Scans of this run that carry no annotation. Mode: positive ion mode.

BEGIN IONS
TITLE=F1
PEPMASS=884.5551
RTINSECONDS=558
146.9836 12
305.9812 15
360.8606 5
599.5087 11
723.3823 5
723.4864 20
780.5707 7
782.5653 100
783.5005 23
783.5706 52
784.5657 17
812.5831 9
850.5460 10
882.4918 13
END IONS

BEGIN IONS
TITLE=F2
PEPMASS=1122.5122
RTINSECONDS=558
146.9559 7
146.9821 14
599.5007 13
723.4459 11
723.5040 22
724.4990 7
782.4443 9
782.5696 100
783.5663 36
784.5423 13
784.5797 20
850.5012 7
850.5545 17
851.5750 7
END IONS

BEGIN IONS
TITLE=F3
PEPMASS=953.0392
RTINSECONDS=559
184.0765 13
599.5312 7
600.4896 7
723.4464 12
723.4951 26
724.4941 9
782.3822 8
782.4432 7
782.5727 100
783.5736 68
784.5881 20
785.5621 7
850.5586 14
851.5751 7
END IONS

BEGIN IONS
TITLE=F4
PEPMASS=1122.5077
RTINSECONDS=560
146.9885 6
578.4866 7
625.4966 7
723.4802 18
724.4874 12
782.4271 7
782.4726 22
782.5719 100
783.5692 64
784.5140 8
784.5556 8
784.5959 16
809.5702 11
850.5574 14
END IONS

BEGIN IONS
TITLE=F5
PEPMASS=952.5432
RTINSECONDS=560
146.9829 13
599.5004 9
723.3810 6
723.4511 13
782.3522 7
782.4313 7
782.5153 40
782.5658 100
783.3738 5
783.4741 9
783.5764 54
784.5743 8
850.5568 9
851.5507 6
END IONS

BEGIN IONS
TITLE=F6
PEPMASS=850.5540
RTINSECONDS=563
146.9819 62
164.9921 4
577.5120 20
578.5151 8
599.4993 49
600.5038 17
601.5093 6
723.4899 49
724.4951 17
725.5061 5
782.5650 100
783.5700 39
784.5707 11
END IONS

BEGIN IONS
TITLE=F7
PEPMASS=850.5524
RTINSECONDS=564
146.9813 72
164.9921 5
577.5119 19
578.5164 7
599.4979 42
600.5021 19
723.4921 51
724.4885 21
725.4966 6
782.5659 100
783.5684 36
784.5658 12
END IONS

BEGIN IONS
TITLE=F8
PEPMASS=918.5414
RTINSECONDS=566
146.9798 55
577.5129 14
578.5189 10
599.4971 36
600.5004 14
723.3901 5
723.4918 45
724.4909 25
725.4910 4
782.5673 100
783.5687 47
784.5702 17
END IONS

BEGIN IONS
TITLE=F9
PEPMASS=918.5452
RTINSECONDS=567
146.9818 52
577.5148 17
578.5193 6
599.5032 34
600.5080 13
723.4944 45
724.4976 22
725.4971 5
782.5680 100
783.4373 6
783.5715 43
784.5745 16
END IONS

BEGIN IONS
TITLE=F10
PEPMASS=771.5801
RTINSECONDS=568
146.9821 16
184.0732 100
185.0759 9
599.5079 5
709.4818 5
723.5052 6
760.5811 11
761.5878 5
768.5215 4
769.5494 6
END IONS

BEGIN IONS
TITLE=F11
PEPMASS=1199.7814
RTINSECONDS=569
146.9826 5
599.4868 5
600.4812 4
723.4672 12
723.4976 16
724.5012 10
782.4356 5
782.5712 53
783.5710 33
784.5593 8
808.5933 4
810.5856 6
1197.7664 8
1199.7784 100
END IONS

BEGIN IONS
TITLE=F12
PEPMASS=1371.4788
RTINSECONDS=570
782.5677 100
783.4510 5
783.5702 41
784.5776 14
810.6005 4
END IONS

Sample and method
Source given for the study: animalia
Acquired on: maXis
Preparation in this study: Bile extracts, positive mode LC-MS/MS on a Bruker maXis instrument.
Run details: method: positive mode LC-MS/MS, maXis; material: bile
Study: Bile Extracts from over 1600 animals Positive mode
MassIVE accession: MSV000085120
